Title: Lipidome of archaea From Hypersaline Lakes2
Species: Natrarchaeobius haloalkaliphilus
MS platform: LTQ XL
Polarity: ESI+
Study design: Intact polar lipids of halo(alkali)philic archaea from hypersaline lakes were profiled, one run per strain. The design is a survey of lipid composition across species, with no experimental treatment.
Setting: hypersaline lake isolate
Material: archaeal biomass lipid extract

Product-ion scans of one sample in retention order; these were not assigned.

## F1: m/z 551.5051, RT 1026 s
Abundant, above 50% of base peak:
327.216, 357.266
Less abundant, 15-50%:
133.155, 221.116, 313.236, 463.458, 507.484
Low abundance, below 15%:
239.214, 265.213, 269.295, 283.174, 309.296, 314.387, 328.332, 358.421, 464.558, 531.539, 533.492

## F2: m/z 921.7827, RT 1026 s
Abundant, above 50% of base peak:
241.063, 327.155, 431.311, 537.630, 670.887, 756.979, 885.494, 887.523, 902.929, 903.837
Less abundant, 15-50%:
368.402, 412.652, 498.870, 517.000, 638.232, 775.047, 842.997, 904.791

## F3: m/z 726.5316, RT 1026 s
Abundant, above 50% of base peak:
564.453, 708.645
Less abundant, 15-50%:
546.555, 709.678
Low abundance, below 15%:
368.356, 369.365, 547.669, 565.508, 724.692

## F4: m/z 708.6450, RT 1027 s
Abundant, above 50% of base peak:
528.586
Less abundant, 15-50%:
529.582, 530.745, 546.553
Low abundance, below 15%:
531.699, 547.669

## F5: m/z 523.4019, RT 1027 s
Abundant, above 50% of base peak:
327.215, 329.236
Less abundant, 15-50%:
133.154, 177.190, 221.224, 285.344, 330.354, 435.489
Low abundance, below 15%:
117.159, 239.203, 265.148, 283.309, 286.345, 309.288, 436.483, 479.477, 480.456, 505.451

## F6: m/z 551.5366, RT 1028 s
Abundant, above 50% of base peak:
327.245, 357.241
Less abundant, 15-50%:
133.108, 177.164, 221.167, 313.317, 463.431, 507.487
Low abundance, below 15%:
117.091, 239.296, 265.256, 283.333, 309.319, 314.338, 328.293, 358.376, 464.568, 508.451

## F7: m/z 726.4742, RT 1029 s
Abundant, above 50% of base peak:
564.486, 708.657
Less abundant, 15-50%:
546.595, 709.627
Low abundance, below 15%:
369.451, 547.627, 565.535, 706.746, 723.873

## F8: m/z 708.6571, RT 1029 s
Abundant, above 50% of base peak:
528.624
Less abundant, 15-50%:
530.727, 546.578
Low abundance, below 15%:
516.683, 529.689, 531.786, 547.577

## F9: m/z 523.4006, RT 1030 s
Abundant, above 50% of base peak:
327.268
Less abundant, 15-50%:
177.193, 221.246, 285.337, 329.294, 435.460, 479.399
Low abundance, below 15%:
178.190, 239.202, 241.248, 265.314, 309.322, 330.357, 391.454, 436.486, 480.461, 503.681, 505.349

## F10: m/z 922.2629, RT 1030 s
Abundant, above 50% of base peak:
240.910, 327.325, 498.550, 885.627, 902.179, 903.442
Less abundant, 15-50%:
345.314, 431.499, 449.198, 537.624, 638.216, 670.868, 757.107, 878.170, 887.529, 904.373, 919.720, 920.639

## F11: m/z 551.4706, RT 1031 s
Abundant, above 50% of base peak:
327.233, 357.208
Less abundant, 15-50%:
133.084, 177.198, 221.282, 313.382, 463.410, 507.533
Low abundance, below 15%:
239.285, 265.152, 269.282, 283.282, 309.186, 328.282, 358.337, 464.556, 508.511, 533.403

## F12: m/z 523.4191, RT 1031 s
Abundant, above 50% of base peak:
327.306, 329.312
Less abundant, 15-50%:
177.103, 221.150, 285.318, 328.400, 435.414, 479.475
Low abundance, below 15%:
239.284, 241.306, 255.312, 265.226, 283.163, 309.158, 330.189, 391.447, 436.460, 503.514

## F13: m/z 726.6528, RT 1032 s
Abundant, above 50% of base peak:
564.493, 708.565
Less abundant, 15-50%:
546.619, 709.683
Low abundance, below 15%:
547.603, 565.611, 706.759

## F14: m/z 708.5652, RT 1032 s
Abundant, above 50% of base peak:
528.565
Less abundant, 15-50%:
529.535, 530.644, 546.615
Low abundance, below 15%:
338.416, 531.693, 547.740

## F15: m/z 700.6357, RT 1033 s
Abundant, above 50% of base peak:
538.436, 682.662
Less abundant, 15-50%:
520.567, 683.615
Low abundance, below 15%:
521.668, 539.488, 680.712, 681.988, 698.580

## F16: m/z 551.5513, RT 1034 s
Abundant, above 50% of base peak:
327.287, 357.309
Less abundant, 15-50%:
177.100, 221.197, 313.338, 463.498, 507.461
Low abundance, below 15%:
117.139, 239.190, 265.283, 269.303, 283.280, 309.211, 314.368, 328.300, 358.380, 464.522, 508.478

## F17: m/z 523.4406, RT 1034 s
Abundant, above 50% of base peak:
327.280
Less abundant, 15-50%:
177.222, 221.194, 285.275, 329.282, 435.466, 479.404
Low abundance, below 15%:
161.196, 241.251, 255.309, 265.223, 283.248, 286.319, 309.253, 330.350, 480.474, 503.576, 504.813

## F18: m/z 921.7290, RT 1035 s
Abundant, above 50% of base peak:
431.166, 498.968, 537.546, 585.129, 885.698, 887.711, 901.800, 902.596, 903.403, 904.370
Less abundant, 15-50%:
241.053, 345.126, 517.381, 538.474, 644.891, 672.077, 844.409, 886.791

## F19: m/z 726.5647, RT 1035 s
Abundant, above 50% of base peak:
564.492, 708.648
Less abundant, 15-50%:
546.599, 709.652
Low abundance, below 15%:
547.725, 565.583, 706.842

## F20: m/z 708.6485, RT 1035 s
Abundant, above 50% of base peak:
528.554
Less abundant, 15-50%:
529.569, 530.605, 546.611
Low abundance, below 15%:
338.404, 516.537, 531.798, 547.764, 689.320, 690.633

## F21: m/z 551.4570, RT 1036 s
Abundant, above 50% of base peak:
327.277, 357.307
Less abundant, 15-50%:
133.118, 177.157, 221.246, 313.260, 463.492, 507.452
Low abundance, below 15%:
239.192, 265.263, 269.300, 283.129, 309.351, 314.337, 328.348, 358.373, 464.563, 508.580

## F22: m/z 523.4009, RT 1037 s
Abundant, above 50% of base peak:
327.223, 329.294
Less abundant, 15-50%:
177.164, 221.151, 285.254, 435.465
Low abundance, below 15%:
117.091, 239.219, 255.261, 265.285, 283.305, 286.295, 309.288, 328.323, 330.271, 479.475, 480.512, 503.493

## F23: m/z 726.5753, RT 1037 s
Abundant, above 50% of base peak:
564.498, 708.649
Less abundant, 15-50%:
546.604, 709.709
Low abundance, below 15%:
368.432, 369.454, 547.605, 565.642, 706.738, 724.714

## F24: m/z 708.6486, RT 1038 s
Abundant, above 50% of base peak:
208.234, 528.592
Less abundant, 15-50%:
529.653, 530.697, 546.568
Low abundance, below 15%:
388.396, 516.579, 531.735, 547.648, 689.437

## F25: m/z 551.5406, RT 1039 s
Abundant, above 50% of base peak:
327.225, 357.197
Less abundant, 15-50%:
133.066, 177.206, 221.185, 313.331, 328.190, 463.400, 507.587
Low abundance, below 15%:
239.244, 265.204, 283.356, 309.319, 314.318, 358.301, 464.484, 508.660, 533.508

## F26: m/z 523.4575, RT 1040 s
Abundant, above 50% of base peak:
327.202, 329.260
Less abundant, 15-50%:
133.094, 177.207, 221.235, 285.243, 328.300, 435.523, 479.493
Low abundance, below 15%:
117.116, 239.234, 265.201, 283.204, 286.281, 309.273, 330.305, 391.438, 436.494

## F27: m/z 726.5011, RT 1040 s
Abundant, above 50% of base peak:
564.428, 708.609
Less abundant, 15-50%:
546.631, 709.687
Low abundance, below 15%:
368.408, 547.686, 565.573, 706.721, 724.585

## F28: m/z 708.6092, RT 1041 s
Abundant, above 50% of base peak:
528.551
Less abundant, 15-50%:
529.567, 530.674, 546.613
Low abundance, below 15%:
516.735, 531.761, 547.613, 621.297, 689.335, 698.118, 706.754

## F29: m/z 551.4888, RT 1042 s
Abundant, above 50% of base peak:
327.235, 357.280
Less abundant, 15-50%:
133.114, 221.099, 313.287, 463.496, 507.532
Low abundance, below 15%:
239.225, 265.139, 269.328, 283.310, 309.344, 314.233, 328.380, 358.366, 464.539, 508.526, 533.478

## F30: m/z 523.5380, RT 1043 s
Abundant, above 50% of base peak:
327.317, 329.317
Less abundant, 15-50%:
177.095, 221.250, 285.236, 435.410
Low abundance, below 15%:
239.226, 241.265, 255.323, 265.331, 283.260, 309.270, 330.359, 417.148, 436.514, 479.355, 480.379, 503.567
